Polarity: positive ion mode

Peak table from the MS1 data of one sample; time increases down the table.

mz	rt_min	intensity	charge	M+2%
97.040	0.07	4.8e5	-	-
187.127	0.07	3.3e4	-	-
241.154	0.10	2.0e4	-	-
284.331	0.10	2.0e4	-	-
193.170	0.10	1.9e4	-	-
217.107	0.14	5.2e4	-	-
103.123	0.14	2.2e4	-	-
158.173	0.14	2.0e4	-	-
150.091	0.14	2.0e4	-	-
185.092	0.14	1.9e4	-	-
172.133	0.17	2.2e5	-	-
282.279	0.17	1.1e5	-	-
82.053	0.20	4.5e5	-	-
173.067	0.23	1.7e4	-	-
140.082	0.27	4.8e4	-	-
153.066	0.27	2.7e4	-	-
151.096	0.30	1.1e5	-	-
199.180	0.30	4.1e4	-	-
203.183	0.30	1.9e4	-	-
285.180	0.30	1.8e4	-	-
88.113	0.33	2.0e5	-	-
99.056	0.33	1.1e5	-	-
169.133	0.33	4.1e4	-	-
237.196	0.33	3.5e4	-	-
88.051	0.37	3.2e5	-	-
74.061	0.40	4.1e4	-	-
194.154	0.40	3.3e4	-	-
192.138	0.40	2.2e4	-	-
146.980	0.44	7.8e4	-	-
344.227	0.44	1.8e4	-	-
112.087	0.47	3.8e5	-	-
127.061	0.47	2.8e5	-	-
170.117	0.47	4.7e4	-	-
186.221	0.47	2.9e4	-	-
284.294	0.47	1.6e4	-	-
194.997	0.50	1.1e5	-	-
156.991	0.50	4.5e4	-	-
231.134	0.50	4.3e4	-	-
227.139	0.50	2.5e4	-	-
104.107	0.53	4.5e5	-	-
178.986	0.53	5.9e4	-	-
97.040	0.56	4.6e5	-	-
88.051	0.56	3.1e5	-	-
195.123	0.56	2.9e5	-	-
90.055	0.56	1.3e5	-	-
96.064	0.56	5.4e4	-	-
133.105	0.56	3.8e4	-	-
114.092	0.60	4.9e5	-	-
193.002	0.60	2.9e5	-	-
162.984	0.60	6.0e4	-	-
89.035	0.63	3.5e5	-	-
113.108	0.63	3.2e5	-	-
88.113	0.63	2.3e5	-	-
158.117	0.63	5.3e4	-	-
168.102	0.63	1.9e4	-	-
112.087	0.66	4.2e5	-	-
104.071	0.66	3.6e5	-	-
74.097	0.66	3.1e5	-	-
102.067	0.66	6.6e4	-	-
117.139	0.66	3.0e4	-	-
118.091	0.66	2.1e4	-	-
111.092	0.69	1.0e5	1	-
162.112	0.69	2.2e4	-	-
215.094	0.69	2.1e4	-	-
130.159	0.73	4.2e5	-	-
183.113	0.73	3.5e4	-	-
219.089	0.73	2.5e4	-	-
87.056	0.76	1.2e5	-	-
160.133	0.76	1.8e4	-	-
129.077	0.79	6.3e5	-	-
139.123	0.79	5.7e4	-	-
214.099	0.79	4.1e4	-	-
156.138	0.79	3.2e4	-	-
154.097	0.79	1.9e4	-	-
184.181	0.79	1.7e4	-	-
124.083	0.83	1.8e4	-	-
172.152	0.86	3.0e4	-	-
84.064	0.89	2.3e5	-	-
155.056	0.89	2.4e4	-	-
141.113	0.92	1.6e5	1	-
84.058	0.92	4.4e4	-	-
150.128	0.92	3.0e4	-	-
212.105	0.92	2.2e4	-	-
156.040	0.92	1.7e4	-	-
213.123	0.95	7.0e4	-	-
79.030	0.95	5.5e4	-	-
250.051	0.95	2.4e4	-	-
313.175	0.95	2.3e4	-	-
207.124	0.98	5.5e4	-	-
182.165	0.98	2.1e4	-	-
82.053	1.02	4.3e5	-	-
88.051	1.02	3.1e5	-	-
99.056	1.02	1.0e5	-	-
75.056	1.02	7.2e4	-	-
231.143	1.02	1.7e4	-	-
130.159	1.05	3.8e5	-	-
141.113	1.05	1.6e5	-	-
147.076	1.05	2.8e4	-	-
195.113	1.05	2.6e4	-	-
146.060	1.05	2.2e4	-	-
129.077	1.08	7.1e5	-	-
95.024	1.08	1.3e5	-	-
187.108	1.08	3.4e4	-	-
186.952	1.08	1.7e4	-	-
112.087	1.12	3.9e5	-	-
104.107	1.12	3.6e5	-	-
104.071	1.12	3.6e5	-	-
101.071	1.12	3.6e5	-	-
127.061	1.12	2.9e5	-	-
88.113	1.12	2.1e5	-	-
166.086	1.12	3.3e4	-	-
143.154	1.12	3.1e4	-	-
206.140	1.12	1.9e4	-	-
338.341	1.18	3.9e4	-	-
84.064	1.22	2.5e5	-	-
84.081	1.25	9.4e4	-	-
140.082	1.25	4.7e4	-	-
79.022	1.25	3.5e4	-	-
212.105	1.25	2.4e4	-	-
173.081	1.25	1.6e4	-	-
95.061	1.28	7.5e5	-	-
115.123	1.28	4.5e4	-	-
104.107	1.32	3.4e5	-	-
112.087	1.35	3.6e5	-	-
141.113	1.35	1.6e5	-	-
114.111	1.35	3.9e4	-	-
133.134	1.35	3.4e4	-	-
82.042	1.35	2.2e4	-	-
188.092	1.35	2.1e4	-	-
145.097	1.35	1.9e4	-	-
140.071	1.35	1.9e4	-	-
88.076	1.38	7.4e5	-	-
129.077	1.38	6.9e5	-	-
89.035	1.38	3.3e5	-	-
124.087	1.38	3.3e5	-	-
136.087	1.38	6.7e4	-	-
90.055	1.41	1.0e5	-	-
185.165	1.41	6.9e4	-	-
166.107	1.41	1.8e4	-	-
113.108	1.44	4.3e5	-	-
130.159	1.44	3.9e5	-	-
127.062	1.44	2.7e5	-	-
104.107	1.44	2.6e5	-	-
157.133	1.44	1.2e5	-	-
142.061	1.44	2.0e4	-	-
198.209	1.47	4.0e4	-	-
884.541	1.51	6.7e5	1	-
385.274	1.54	3.6e5	-	-
411.347	1.57	2.1e5	-	-
575.503	1.57	1.2e5	-	-
470.383	1.60	4.8e5	-	-
876.558	1.60	4.8e5	-	-
514.374	1.60	3.6e5	-	-
369.300	1.60	3.5e5	-	-
397.331	1.60	3.3e5	-	-
484.399	1.60	2.4e5	-	-
428.336	1.63	7.6e5	-	-
836.542	1.63	7.2e5	1	-
444.331	1.63	5.8e5	-	-
416.300	1.63	5.3e5	-	-
355.284	1.63	5.3e5	-	-
458.347	1.63	4.9e5	-	-
627.533	1.63	4.9e5	-	-
514.337	1.63	4.8e5	-	-
456.331	1.63	4.4e5	-	-
339.289	1.63	4.3e5	-	-
327.253	1.63	4.2e5	-	-
337.274	1.63	4.1e5	-	-
500.321	1.63	4.0e5	-	-
414.321	1.63	3.9e5	-	-
534.327	1.63	3.8e5	-	-
542.332	1.63	3.8e5	-	-
442.352	1.63	3.6e5	-	-
808.511	1.63	3.4e5	-	-
470.311	1.63	3.4e5	-	-
500.358	1.63	3.2e5	-	-
558.363	1.63	3.2e5	-	-
456.404	1.63	3.2e5	-	-
484.363	1.63	3.2e5	-	-
516.352	1.63	3.1e5	-	-
512.321	1.63	3.1e5	-	-
544.347	1.63	2.8e5	-	-
449.347	1.63	2.8e5	-	-
444.295	1.66	7.5e5	-	-
85.392	1.66	7.3e5	-	-
474.305	1.66	7.1e5	-	-
386.290	1.66	7.0e5	-	-
400.305	1.66	6.9e5	-	-
295.227	1.66	6.8e5	-	-
414.285	1.66	6.7e5	-	-
456.296	1.66	6.5e5	-	-
98.320	1.66	5.7e5	-	-
488.321	1.66	5.7e5	-	-
442.316	1.66	5.7e5	-	-
546.326	1.66	5.5e5	-	-
392.254	1.66	5.3e5	-	-
314.269	1.66	5.3e5	-	-
518.296	1.66	5.0e5	-	-
456.258	1.66	5.0e5	-	-
325.237	1.66	4.9e5	-	-
372.274	1.66	4.8e5	-	-
409.281	1.66	4.8e5	-	-
412.268	1.66	4.6e5	-	-
544.312	1.66	4.6e5	-	-
504.280	1.66	4.6e5	-	-
530.331	1.66	4.6e5	-	-
279.195	1.66	4.5e5	-	-
500.284	1.66	4.5e5	-	-
856.565	1.66	4.4e5	-	-
384.274	1.66	4.4e5	-	-
337.237	1.66	4.3e5	-	-
428.300	1.66	4.3e5	-	-
434.312	1.66	4.2e5	-	-
514.300	1.66	4.2e5	-	-
486.270	1.66	4.1e5	-	-
518.332	1.66	3.9e5	-	-
450.269	1.66	3.9e5	-	-
335.222	1.66	3.7e5	-	-
425.289	1.66	3.5e5	-	-
560.342	1.66	3.4e5	-	-
383.279	1.66	3.1e5	-	-
434.275	1.69	7.4e5	-	-
358.258	1.69	7.3e5	-	-
383.243	1.69	7.0e5	-	-
384.238	1.69	6.9e5	-	-
476.285	1.69	6.8e5	-	-
340.212	1.69	6.5e5	-	-
285.206	1.69	6.4e5	-	-
789.546	1.69	6.2e5	-	-
149.096	1.69	6.1e5	-	-
351.216	1.69	6.0e5	-	-
846.547	1.69	6.0e5	-	-
341.232	1.69	6.0e5	-	-
314.232	1.69	5.9e5	-	-
339.217	1.69	5.8e5	-	-
291.193	1.69	5.8e5	-	-
412.232	1.69	5.6e5	-	-
426.248	1.69	5.5e5	-	-
516.317	1.69	5.5e5	-	-
428.227	1.69	5.4e5	-	-
311.222	1.69	5.3e5	-	-
828.537	1.69	5.3e5	-	-
506.296	1.69	5.0e5	-	-
270.206	1.69	5.0e5	-	-
316.248	1.69	4.9e5	-	-
356.243	1.69	4.9e5	-	-
395.243	1.69	4.8e5	-	-
432.295	1.69	4.8e5	-	-
886.545	1.69	4.7e5	-	-
399.237	1.69	4.7e5	-	-
532.311	1.69	4.7e5	-	-
490.264	1.69	4.7e5	-	-
823.566	1.69	4.6e5	-	-
436.254	1.69	4.5e5	-	-
442.243	1.69	4.4e5	-	-
370.259	1.69	4.3e5	-	-
323.222	1.69	4.3e5	-	-
472.254	1.69	4.2e5	-	-
367.248	1.69	4.2e5	-	-
812.542	1.69	4.0e5	-	-
365.232	1.69	4.0e5	-	-
339.253	1.69	3.5e5	-	-
395.206	1.69	3.5e5	-	-
397.258	1.69	3.3e5	-	-
323.185	1.72	7.6e5	-	-
297.206	1.72	7.6e5	-	-
358.186	1.72	7.5e5	-	-
239.164	1.72	7.2e5	-	-
798.563	1.72	6.8e5	-	-
381.227	1.72	6.3e5	-	-
367.211	1.72	6.3e5	-	-
343.211	1.72	6.2e5	-	-
318.227	1.72	5.9e5	-	-
337.202	1.72	5.9e5	-	-
369.227	1.72	5.9e5	-	-
388.269	1.72	5.7e5	-	-
235.169	1.72	5.6e5	-	-
353.232	1.72	5.3e5	-	-
346.259	1.72	5.3e5	-	-
398.217	1.72	5.2e5	-	-
409.258	1.72	5.1e5	-	-
406.207	1.72	5.0e5	-	-
385.222	1.72	5.0e5	-	-
369.191	1.72	4.9e5	-	-
814.557	1.72	4.8e5	-	-
411.237	1.72	4.5e5	-	-
157.086	1.72	4.2e5	-	-
355.247	1.72	3.8e5	-	-
365.196	1.72	3.8e5	-	-
502.264	1.72	3.7e5	-	-
362.254	1.72	3.7e5	-	-
464.248	1.72	3.4e5	-	-
462.233	1.72	3.3e5	-	-
281.211	1.72	3.1e5	-	-
125.096	1.75	7.5e5	-	-
209.153	1.75	7.0e5	-	-
380.228	1.75	6.6e5	-	-
177.127	1.75	6.6e5	-	-
213.148	1.75	6.5e5	-	-
300.217	1.75	6.4e5	-	-
159.117	1.75	5.9e5	-	-
526.313	1.75	5.9e5	-	-
298.201	1.75	5.8e5	-	-
307.190	1.75	5.8e5	-	-
388.196	1.75	5.7e5	-	-
420.222	1.75	5.6e5	-	-
293.174	1.75	5.6e5	-	-
371.206	1.75	5.5e5	-	-
326.196	1.75	5.5e5	-	-
265.180	1.75	5.1e5	-	-
816.572	1.75	5.0e5	-	-
476.249	1.75	4.8e5	-	-
357.227	1.75	4.7e5	-	-
311.149	1.75	4.5e5	-	-
818.589	1.75	4.5e5	-	-
432.222	1.75	4.5e5	-	-
101.060	1.75	4.4e5	-	-
268.154	1.75	4.3e5	-	-
397.222	1.75	3.9e5	-	-
607.371	1.75	3.4e5	-	-
233.153	1.75	3.3e5	-	-
121.065	1.75	2.6e5	-	-
129.091	1.75	2.6e5	-	-
798.526	1.75	2.4e5	-	-
109.101	1.77	7.6e5	-	-
309.169	1.77	7.6e5	-	-
292.202	1.77	7.6e5	-	-
133.101	1.77	7.5e5	-	-
229.143	1.77	7.5e5	-	-
147.117	1.77	7.4e5	-	-
242.138	1.77	7.3e5	-	-
325.164	1.77	6.9e5	-	-
373.222	1.77	6.9e5	-	-
141.091	1.77	6.8e5	-	-
225.148	1.77	6.7e5	-	-
608.392	1.77	6.5e5	-	-
127.075	1.77	6.5e5	-	-
263.164	1.77	6.4e5	-	-
205.122	1.77	5.8e5	-	-
357.191	1.77	5.7e5	-	-
638.330	1.77	5.7e5	-	-
169.122	1.77	5.5e5	-	-
219.138	1.77	5.5e5	-	-
161.132	1.77	4.9e5	-	-
221.154	1.77	4.9e5	-	-
149.132	1.77	4.8e5	-	-
111.044	1.77	4.8e5	-	-
135.080	1.77	4.7e5	-	-
301.201	1.77	4.7e5	-	-
135.117	1.77	4.5e5	-	-
191.107	1.77	4.5e5	-	-
107.086	1.77	4.4e5	-	-
622.407	1.77	4.4e5	-	-
355.175	1.77	4.2e5	-	-
359.206	1.77	4.2e5	-	-
858.583	1.77	4.2e5	-	-
165.127	1.77	3.8e5	-	-
161.096	1.77	3.6e5	-	-
452.373	1.77	3.4e5	-	-
796.547	1.77	3.3e5	-	-
151.075	1.77	3.1e5	-	-
237.112	1.80	7.3e5	-	-
175.112	1.80	7.1e5	-	-
207.138	1.80	7.0e5	-	-
448.342	1.80	6.3e5	-	-
328.175	1.80	6.0e5	-	-
184.073	1.80	5.3e5	-	-
189.127	1.80	5.3e5	-	-
297.133	1.80	5.2e5	-	-
538.386	1.80	5.1e5	-	-
343.175	1.80	5.0e5	-	-
257.175	1.80	4.5e5	-	-
282.170	1.80	4.4e5	-	-
287.185	1.80	4.3e5	-	-
838.557	1.80	3.8e5	-	-
621.303	1.80	3.7e5	-	-
233.117	1.80	3.5e5	-	-
303.180	1.80	3.4e5	-	-
137.060	1.80	2.9e5	-	-
470.383	1.80	2.7e5	-	-
550.387	1.80	2.7e5	-	-
249.148	1.83	7.4e5	-	-
454.389	1.83	6.4e5	-	-
362.180	1.83	6.1e5	-	-
278.160	1.83	5.8e5	-	-
179.143	1.83	5.1e5	-	-
542.324	1.83	3.6e5	-	-
228.159	1.83	3.6e5	-	-
131.070	1.83	2.7e5	-	-
396.311	1.85	6.1e5	-	-
212.128	1.85	5.3e5	-	-
363.220	1.85	4.7e5	-	-
518.324	1.85	3.2e5	-	-
244.191	1.85	2.8e5	-	-
153.055	1.85	2.5e5	-	-
214.144	1.85	1.9e5	-	-
273.133	1.88	7.6e5	-	-
345.191	1.88	6.7e5	-	-
331.175	1.88	6.7e5	-	-
344.227	1.88	6.1e5	-	-
